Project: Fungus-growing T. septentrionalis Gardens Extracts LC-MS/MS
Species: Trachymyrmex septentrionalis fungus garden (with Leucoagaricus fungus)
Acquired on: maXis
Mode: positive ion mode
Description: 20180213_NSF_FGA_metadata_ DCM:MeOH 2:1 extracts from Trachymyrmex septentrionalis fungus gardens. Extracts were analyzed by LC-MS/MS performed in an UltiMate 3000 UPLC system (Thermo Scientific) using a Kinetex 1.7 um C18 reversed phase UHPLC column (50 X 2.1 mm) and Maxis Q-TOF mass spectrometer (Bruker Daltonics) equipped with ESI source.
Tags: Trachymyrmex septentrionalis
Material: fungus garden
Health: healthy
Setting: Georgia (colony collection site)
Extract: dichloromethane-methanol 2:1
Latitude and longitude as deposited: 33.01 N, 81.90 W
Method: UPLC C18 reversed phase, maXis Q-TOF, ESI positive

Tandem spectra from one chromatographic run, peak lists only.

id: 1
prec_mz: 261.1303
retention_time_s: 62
mass: [116.9072,161.9909,203.0800,212.0590,212.9809,213.0011,215.0361,233.1254,237.9830,245.0666,261.1316]
i: [65,43,86,124,57,89,58,88,70,60,1000]

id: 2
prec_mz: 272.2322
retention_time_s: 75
mass: [100.1115,100.9092,147.1134,178.0751,189.1195,199.1460,209.1604,210.1577,212.0591,219.0090,227.0100,227.1687,228.1704]
i: [1000,21,53,39,32,46,617,62,50,52,75,424,96]

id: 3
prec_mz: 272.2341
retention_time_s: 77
mass: [100.1121,101.1131,110.0609,155.1006,162.0061,166.9969,175.0253,181.9741,185.8897,191.0114,199.1485,209.1651,210.1639,211.1426,227.1727,228.1736]
i: [1000,36,33,50,51,33,35,35,43,35,35,682,56,28,637,135]

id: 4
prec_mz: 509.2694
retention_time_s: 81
mass: [223.0112,227.1703,249.1227,249.1568,253.9628,300.9986,326.1386,336.9546,358.8278,449.1535,491.1908]
i: [89,69,68,1000,108,123,70,29,111,68,42]

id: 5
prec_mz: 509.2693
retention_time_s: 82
mass: [107.0742,227.1729,249.1595,250.1543,251.1579,262.1299,283.1102,377.0960,442.0257,446.1295,471.0796]
i: [152,96,1000,123,136,77,226,66,73,70,77]

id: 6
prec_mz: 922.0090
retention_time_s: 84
mass: [283.1056,301.1475,304.0673,321.8845,382.0823,387.8418,391.7708,438.0773,488.9489,512.0430,518.4871,542.9023,570.5552,630.1909,643.9722,679.0602,696.6158,790.0154,790.9849,804.9248,886.9623,922.0084]
i: [355,139,115,92,113,202,109,159,111,146,109,111,131,105,104,68,104,79,150,74,78,1000]

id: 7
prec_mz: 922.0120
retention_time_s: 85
mass: [176.0326,223.1354,243.1266,301.1304,301.2126,451.9439,519.9214,528.9547,565.9484,603.1133,608.0002,644.0126,644.0784,677.1513,708.0523,725.3631,727.0784,763.1855,785.7872,843.9677,912.7468,922.0121]
i: [101,70,112,116,103,80,80,80,57,70,78,240,107,109,124,88,95,67,109,50,97,1000]

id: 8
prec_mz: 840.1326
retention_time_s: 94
mass: [144.0816,217.0806,217.1044,218.1001,256.0291,268.8375,271.1832,363.9676,400.0886,453.5254,500.8480,507.0321,528.8366,605.0612,622.0240,623.0727,624.0640,643.8978,644.0118,645.0359,770.3926,797.5159]
i: [472,139,139,357,180,120,120,120,131,139,107,120,83,178,774,104,128,169,1000,93,115,120]

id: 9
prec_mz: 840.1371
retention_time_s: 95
mass: [144.0792,217.0937,219.1086,224.0925,365.1303,420.9768,448.9376,499.9016,532.4232,539.9948,548.0073,558.0226,582.0265,620.2596,622.0316,623.0408,644.0119,644.0668,645.0586,678.6841,726.0434,827.7858]
i: [111,235,72,79,76,61,51,77,96,49,80,69,137,76,735,194,1000,83,72,75,103,59]

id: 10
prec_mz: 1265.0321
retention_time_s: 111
mass: [549.0223,644.0061,644.1125,644.1425,644.9824,645.0508,646.0083,703.3497,749.8182,779.3189,882.6572,895.7911,909.8985,1042.8656,1057.0017,1081.0283,1082.5966]
i: [51,1000,106,91,285,122,130,95,148,122,57,49,126,154,80,163,62]

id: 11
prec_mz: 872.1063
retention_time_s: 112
mass: [142.9377,204.8880,251.0913,253.0894,253.1329,262.0708,455.4380,464.1680,643.2090,644.0162,645.0089,646.0151,648.8164,656.9889,699.2838,705.9865,707.0118,723.9630,768.0080]
i: [117,128,211,114,100,88,117,86,80,1000,193,92,199,56,68,65,134,100,82]

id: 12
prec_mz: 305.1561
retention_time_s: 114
mass: [105.0672,127.9948,189.9716,203.0804,215.9170,244.1835,305.1556]
i: [88,83,79,70,66,67,1000]

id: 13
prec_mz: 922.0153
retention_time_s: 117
mass: [125.0361,301.0689,301.1354,305.2407,339.0635,364.9532,416.9952,430.8432,470.8245,545.7332,561.0921,571.1101,580.0720,622.0522,644.0271,659.8136,660.2064,755.8984,794.9138,808.0323,846.6191,922.0142]
i: [154,81,99,141,120,97,112,148,112,124,67,182,71,94,146,105,66,114,141,125,124,1000]

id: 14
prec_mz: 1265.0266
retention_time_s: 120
mass: [175.0438,252.0847,299.1057,319.0211,389.8311,605.0427,607.1743,643.9266,644.0074,645.0152,646.0280,797.2775,883.8702,907.8570,913.3918,1063.3616]
i: [131,105,128,147,85,95,51,49,1000,100,62,108,51,82,75,57]

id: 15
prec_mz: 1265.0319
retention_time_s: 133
mass: [251.1357,307.2192,386.8492,489.7580,543.0963,594.6401,598.7520,644.0234,644.3493,645.0140,646.0554,761.0964,832.3447,834.6138,868.3275,914.8599,917.9670,958.6437,1055.7377,1106.4908,1123.9324,1158.8346]
i: [39,39,29,41,37,31,29,1000,38,141,83,31,179,47,35,44,44,27,29,40,41,29]

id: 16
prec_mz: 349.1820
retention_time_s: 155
mass: [114.0920,119.0841,167.9774,181.0952,185.0425,201.1301,205.0540,226.0962,237.1430,245.1070,249.0920,254.1889,286.2007,289.0967,347.0573]
i: [230,1000,717,788,531,735,690,434,522,381,469,690,522,637,540]

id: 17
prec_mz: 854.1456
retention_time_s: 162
mass: [189.0391,228.1204,233.1295,282.1213,297.1401,328.0296,339.1041,388.1583,406.1875,410.1866,435.0002,443.1414,486.5932,518.1324,549.1006,614.2427,637.7097,643.2432,644.0086,644.9649,645.0057,821.2194]
i: [70,71,88,99,88,86,72,78,97,78,73,70,109,87,78,80,86,104,1000,91,119,81]

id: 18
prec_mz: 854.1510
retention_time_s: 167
mass: [231.1057,233.1249,285.1090,309.9096,358.0430,377.0029,385.1724,414.1491,432.1061,459.2098,530.1817,531.1180,548.2780,559.0884,564.1146,622.0229,644.0127,644.7950,645.0223,660.4133,721.2725,743.5449]
i: [104,87,75,95,87,91,86,81,102,77,110,93,86,92,85,127,1000,85,192,80,134,128]

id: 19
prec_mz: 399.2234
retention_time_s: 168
mass: [115.0061,128.1047,129.0669,130.0277,130.0489,132.9791,144.9287,147.0749,151.0494,163.0033,177.0452,188.0041,191.0480,197.1194,208.9672,215.1236,227.0952,231.1260,233.0817,244.1278,290.1157,329.0063]
i: [128,154,131,126,400,156,133,973,152,141,194,139,177,133,173,215,158,168,141,1000,137,143]

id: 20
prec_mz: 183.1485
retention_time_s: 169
mass: [97.9717,115.0526,134.0064,138.1261,142.0622]
i: [1000,575,273,400,237]

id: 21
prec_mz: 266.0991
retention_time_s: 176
mass: [120.0265,120.0834,146.0355,185.1277,202.0860,203.0889,204.1188,207.1844,225.1622,230.1049,239.1089,250.1871]
i: [50,1000,75,169,722,109,99,42,136,110,141,106]

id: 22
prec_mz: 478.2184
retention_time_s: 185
mass: [110.0698,116.0722,117.0747,131.0809,134.0893,136.0739,172.0971,185.0873,197.1346,233.0872,247.0556,260.0688,262.1105,266.9989,268.1385,279.1244,280.1438,298.1194,313.1788,317.0471,331.0899,353.1861]
i: [120,530,138,168,131,1000,167,101,107,165,173,107,160,114,111,197,101,119,111,186,123,109]

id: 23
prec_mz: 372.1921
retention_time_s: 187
mass: [113.9836,128.0708,131.0198,132.0808,134.0941,150.0903,155.0202,164.1094,183.1546,193.0198,201.1405,202.1338,211.1009,213.0486,239.0609,271.9854,283.0719,292.0912,307.9836,311.0554,315.1280,328.1147]
i: [173,513,155,1000,297,151,201,171,173,248,685,144,149,156,187,155,363,194,173,196,144,173]

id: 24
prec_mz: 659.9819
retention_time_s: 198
mass: [140.0676,142.0841,228.1029,324.0913,326.2050,371.2313,456.0290,459.0468,463.2311,476.1633,483.1553,515.2331,533.9550,553.1810,560.9266,571.1258,603.0460,614.0345,631.3090,657.3639,658.2650,658.3605]
i: [43,37,27,27,24,26,25,30,24,28,30,36,24,26,33,24,26,32,27,1000,29,600]

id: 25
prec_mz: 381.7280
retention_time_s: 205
mass: [133.0848,134.0921,173.1249,177.1059,185.0370,210.0988,211.1414,221.1461,245.1290,265.1645,280.9777,284.1342,295.1887,295.2311,295.9972,308.2359,309.1859,322.9661,340.0558,341.2211,363.1673,364.1308]
i: [580,1000,386,745,441,504,352,538,372,359,476,297,538,690,580,434,310,469,366,366,586,317]

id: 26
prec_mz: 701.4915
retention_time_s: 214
mass: [182.0952,198.0496,216.1610,237.9634,240.9480,247.0906,256.8473,270.1555,341.2126,370.1637,378.8895,383.1148,416.9830,430.6887,433.8603,440.9794,513.0414,535.0931,571.1492,644.0000,656.9825,701.4879]
i: [53,116,81,67,48,70,71,78,93,61,82,54,62,78,72,105,59,49,96,248,87,1000]

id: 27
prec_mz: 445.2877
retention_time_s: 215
mass: [133.0854,146.0948,149.0538,162.1203,177.1094,188.0982,217.1341,232.9292,253.1262,257.0971,260.0838,283.1685,287.1994,313.1508,331.1475,357.1929,383.2602,406.2070,425.2237,425.7260,443.6612,445.2872]
i: [1000,172,127,111,349,188,98,117,152,106,122,283,117,96,167,187,146,147,127,212,96,107]

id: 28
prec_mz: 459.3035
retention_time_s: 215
mass: [113.0508,117.0737,133.1124,152.0510,153.0345,177.0666,191.1189,233.0629,235.1416,244.0203,252.1330,275.1283,278.1220,292.1353,312.1476,329.0646,334.1567,348.2466,371.0250,412.4315,441.2887,457.2420]
i: [744,1000,602,654,609,331,669,542,414,677,451,744,504,444,361,542,451,511,511,662,654,594]

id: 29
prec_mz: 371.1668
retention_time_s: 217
mass: [109.1058,153.1331,162.0491,206.1090,213.0875,217.9985,225.1570,246.0976,248.9143,270.1453,271.1221,280.0228,283.0027,294.9545,296.1930,300.9268,327.1328,337.1190,342.1209,356.1678,369.3341,371.1664]
i: [76,105,105,130,75,106,130,123,86,98,83,132,110,127,132,115,96,124,71,113,126,1000]

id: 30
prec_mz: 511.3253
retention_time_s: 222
mass: [133.0838,144.0776,147.0719,157.0785,171.0680,177.1114,178.1207,186.9911,188.0704,199.1299,240.1015,259.1199,269.0266,289.0873,319.1133,329.0311,329.1957,350.1047,359.9992,361.0894,430.1726,463.2565]
i: [1000,379,156,165,129,281,203,175,184,154,186,194,203,137,137,163,192,173,157,125,203,125]
